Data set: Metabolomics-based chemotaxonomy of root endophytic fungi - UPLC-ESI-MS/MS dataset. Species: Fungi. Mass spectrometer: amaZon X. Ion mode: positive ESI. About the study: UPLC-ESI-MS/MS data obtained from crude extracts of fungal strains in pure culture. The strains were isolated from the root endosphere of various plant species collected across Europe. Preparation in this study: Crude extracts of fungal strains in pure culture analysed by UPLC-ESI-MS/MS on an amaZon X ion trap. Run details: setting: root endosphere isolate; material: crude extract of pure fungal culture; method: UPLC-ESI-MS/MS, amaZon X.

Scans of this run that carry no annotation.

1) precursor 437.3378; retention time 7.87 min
         mass Intensity [%]
      240.978          28.5
      242.980          28.1
      246.940          30.7
      252.911          21.3
      279.029          44.8
      280.038          25.6
      295.035          26.3
      302.926         100.0
      304.912          24.3
      319.022          21.4
      403.022          23.6
      417.100          44.0
      420.035          21.8
      421.040          33.5

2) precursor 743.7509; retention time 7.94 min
         mass Intensity [%]
      219.923          12.8
      354.962          18.0
      355.944           4.1
      395.042          17.0
      396.019           6.5
      423.004         100.0
      423.971          28.1
      494.098           5.1
      512.031          11.8
      513.196           5.2
      675.253          18.5
      676.219          10.3

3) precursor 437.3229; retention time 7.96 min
         mass Intensity [%]
      163.011          38.2
      195.085          40.9
      226.053          46.5
      233.022          50.9
      261.036          64.8
      278.990          43.4
      281.071          85.2
      302.889          74.8
      310.897          40.5
      388.991          32.1
      391.069          55.5
      416.943         100.0
      418.139          38.9
      419.978          32.4

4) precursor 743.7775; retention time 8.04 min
         mass Intensity [%]
      219.986          15.9
      318.108           8.4
      354.893           6.7
      394.968          18.6
      396.007           5.1
      422.990         100.0
      423.992          28.4
      430.924           6.4
      509.052          10.6
      512.136          17.2
      513.132           5.7
      675.222          15.1
      676.200           9.9
      725.277           6.1

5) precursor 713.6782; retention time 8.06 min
         mass Intensity [%]
      318.087          19.3
      324.938          14.7
      364.998          11.2
      392.990         100.0
      393.986          37.3
      395.162           4.4
      464.004           7.9
      481.994          14.3
      491.948           5.2
      645.252          21.2
      646.191           8.2

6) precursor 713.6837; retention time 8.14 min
         mass Intensity [%]
      324.967          13.8
      365.045          16.6
      392.962         100.0
      393.953          21.3
      486.900           8.6
      493.890          10.8
      515.272          11.7
      519.147           8.8
      645.232          22.1
      646.084           9.2
      669.215           8.6
      679.252          14.6
      695.205          15.4
      696.236          15.4

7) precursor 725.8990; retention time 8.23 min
         mass Intensity [%]
      264.150           4.9
      294.115          43.8
      295.102           9.0
      312.121          81.2
      313.044           6.8
      413.008           8.6
      476.092         100.0
      477.041          40.9
      526.272           4.2
      658.555           4.2
      687.992           5.0
      697.347           7.0
      706.174          12.6
      709.278           7.4

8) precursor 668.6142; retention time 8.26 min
         mass Intensity [%]
      591.202           5.3
      606.304          16.8
      607.299           6.9
      624.281         100.0
      625.266          39.7
      626.289          12.0
      650.270           9.7

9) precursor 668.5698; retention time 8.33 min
         mass Intensity [%]
      350.174           7.6
      541.027           8.4
      547.133           7.7
      606.297          18.0
      607.268          13.7
      608.437           6.8
      624.317         100.0
      625.310          31.5
      626.297          18.4
      631.140           6.9
      649.316          15.1
      650.282          13.9
      651.248          11.5
      652.317           7.0

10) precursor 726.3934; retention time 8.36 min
         mass Intensity [%]
      322.896          25.0
      378.710          15.5
      476.132         100.0
      477.072          31.6
      480.943          15.2
      649.742          14.7
      681.206          18.2
      690.202          17.0
      691.437          14.1
      692.585          13.4
      695.199          15.9
      708.329          40.6
      709.291          41.3
      724.616          14.9

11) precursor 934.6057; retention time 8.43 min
         mass Intensity [%]
      461.033          11.2
      463.082           9.1
      477.038          10.7
      479.019         100.0
      481.063           6.7
      493.091           8.0
      495.019          14.8
      497.085          10.9
      897.486           6.3
      898.340           4.9
      914.533           6.8
      915.403          13.8
      916.391          14.9
      917.368          16.8

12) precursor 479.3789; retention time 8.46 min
         mass Intensity [%]
      202.934           9.1
      239.960          19.8
      244.834         100.0
      256.887          25.2
      370.990          40.9
      420.022          15.3
      434.993          34.8
      443.022          21.0
      447.022           9.3
      448.241          15.2
      461.080          30.6
      462.398          15.9
      462.872          14.5
      463.092          10.3

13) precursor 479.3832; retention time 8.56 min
         mass Intensity [%]
      244.962          86.7
      245.984          29.3
      353.030          17.9
      370.917         100.0
      371.077          36.1
      371.985          86.9
      373.024          16.7
      417.053          11.1
      418.929          25.6
      434.913          22.1
      459.987          14.1
      461.028          55.0
      462.155          12.1
      463.079          48.0

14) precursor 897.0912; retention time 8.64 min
         mass Intensity [%]
      422.679          26.6
      436.945         100.0
      473.898          25.8
      483.049          43.2
      494.985          28.1
      507.132          26.0
      794.425          23.3
      835.080          23.7
      852.461          24.1
      877.231          44.8
      877.479          25.6
      878.484          45.8
      879.482          56.5
      880.588          31.0

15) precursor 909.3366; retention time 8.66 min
         mass Intensity [%]
      450.888          29.2
      465.094         100.0
      466.075          34.3
      467.081          31.2
      479.054          51.8
      862.406          48.3
      872.573          30.4
      874.429          29.6
      876.898          29.2
      889.286          39.3
      889.516          41.9
      890.466          67.8
      891.423          60.2
      892.396          65.6

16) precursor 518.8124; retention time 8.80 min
         mass Intensity [%]
      184.036          54.1
      322.803          10.6
      350.897          10.6
      409.990           7.1
      414.901          38.9
      415.068          20.4
      416.031          27.9
      417.084           7.7
      431.019          71.1
      431.173          11.8
      432.112          27.4
      475.053          18.3
      501.116          10.3
      502.229         100.0

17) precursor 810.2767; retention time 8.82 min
         mass Intensity [%]
      336.047          32.6
      368.972          28.6
      438.020          17.3
      497.059          59.4
      542.177          17.7
      625.213          19.8
      649.305          20.9
      773.209          19.7
      774.339          19.4
      777.336          22.5
      790.438          32.3
      791.406          42.0
      792.389         100.0
      793.389          54.4

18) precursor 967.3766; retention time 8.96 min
         mass Intensity [%]
      431.045          20.0
      477.057          41.4
      478.096          14.2
      493.039          33.0
      494.071          16.9
      495.072         100.0
      496.118          23.1
      509.128          31.9
      510.017          10.2
      511.129          42.3
      948.486          14.8
      949.190          10.7
      949.439           8.4
      950.400          14.5

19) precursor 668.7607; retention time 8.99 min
         mass Intensity [%]
      236.072           9.2
      392.935           7.9
      480.225          14.0
      573.077           5.7
      606.207          15.6
      607.272          19.4
      624.274         100.0
      625.371          55.7
      626.296          28.8
      649.318           6.7
      650.230          25.6
      651.378          14.4
      652.248           6.8
      652.521           5.7

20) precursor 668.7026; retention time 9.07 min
         mass Intensity [%]
      319.088          38.0
      336.944          26.0
      353.054          19.7
      353.959          23.2
      371.032          25.2
      372.959          19.4
      418.892          17.6
      463.139          21.4
      513.880          25.0
      555.111          26.8
      624.237         100.0
      625.221          23.1
      626.135          34.2
      651.362          35.0

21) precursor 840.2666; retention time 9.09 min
         mass Intensity [%]
      244.865          41.0
      375.104         100.0
      392.928          29.2
      393.186          24.5
      482.037          32.5
      527.243          26.2
      543.051          28.8
      544.105          26.8
      804.327          25.9
      820.393          53.8
      821.337          99.1
      822.339          67.5
      823.177          23.7
      823.452          51.3

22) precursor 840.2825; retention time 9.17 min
         mass Intensity [%]
      244.888         100.0
      245.987          32.4
      288.911          25.7
      365.958          31.4
      377.138          36.3
      509.833          23.2
      698.166          30.4
      793.457          28.6
      802.398          23.7
      803.440          26.8
      820.453          75.7
      821.411          82.7
      822.475          60.6
      823.356          30.6

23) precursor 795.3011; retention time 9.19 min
         mass Intensity [%]
      336.155          84.7
      370.886          27.9
      382.951          27.8
      479.103          29.0
      483.078          27.0
      497.049          42.5
      512.110          28.3
      758.168          39.8
      759.262          46.0
      775.398         100.0
      776.340          76.9
      777.248          69.0
      777.502          40.3
      778.387          97.9

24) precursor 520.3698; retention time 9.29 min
         mass Intensity [%]
      417.075          33.2
      418.068           6.9
      433.094         100.0
      434.051          19.6
      435.129           5.2
      461.093           4.7

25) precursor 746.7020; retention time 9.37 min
         mass Intensity [%]
      236.072          10.4
      478.210         100.0
      479.175          35.3
      496.225          51.1
      497.193          17.5
      498.253           4.4
      729.460           4.2

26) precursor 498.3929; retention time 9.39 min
         mass Intensity [%]
      352.923           7.7
      370.991          14.2
      393.053           5.6
      478.178           4.5
      479.090           7.5
      480.183         100.0
      481.166          17.8
      482.164           7.3

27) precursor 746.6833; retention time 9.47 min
         mass Intensity [%]
      236.008          10.4
      450.951          14.3
      476.960           8.9
      478.179         100.0
      479.179          45.9
      496.146          61.3
      497.204          17.2
      710.433           9.6
      727.133           9.0
      727.335          12.0
      728.365          33.4
      729.390          27.6
      730.286           9.5
      730.529          10.1

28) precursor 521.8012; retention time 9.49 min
         mass Intensity [%]
      183.930          34.9
      417.081          25.6
      418.070          12.3
      433.053         100.0
      434.108          28.1
      435.130           6.3
      461.048           9.1
      462.132           5.6
      504.171          30.5
      505.190           5.7

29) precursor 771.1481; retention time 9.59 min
         mass Intensity [%]
      382.989           9.0
      450.961         100.0
      452.016          18.2
      512.061          15.1
      734.428           4.6
      751.364           7.7
      752.457           9.8
      753.365           8.9
      754.477           9.5

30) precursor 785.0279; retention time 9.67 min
         mass Intensity [%]
      424.992           8.7
      450.913           8.3
      464.971          83.4
      470.178           6.8
      490.962           7.5
      512.074         100.0
      513.113           9.2
      541.209           6.4
      739.258           7.3
      765.322          23.1
      765.626           9.7
      766.363          32.4
      767.391          26.2
      768.469          12.2
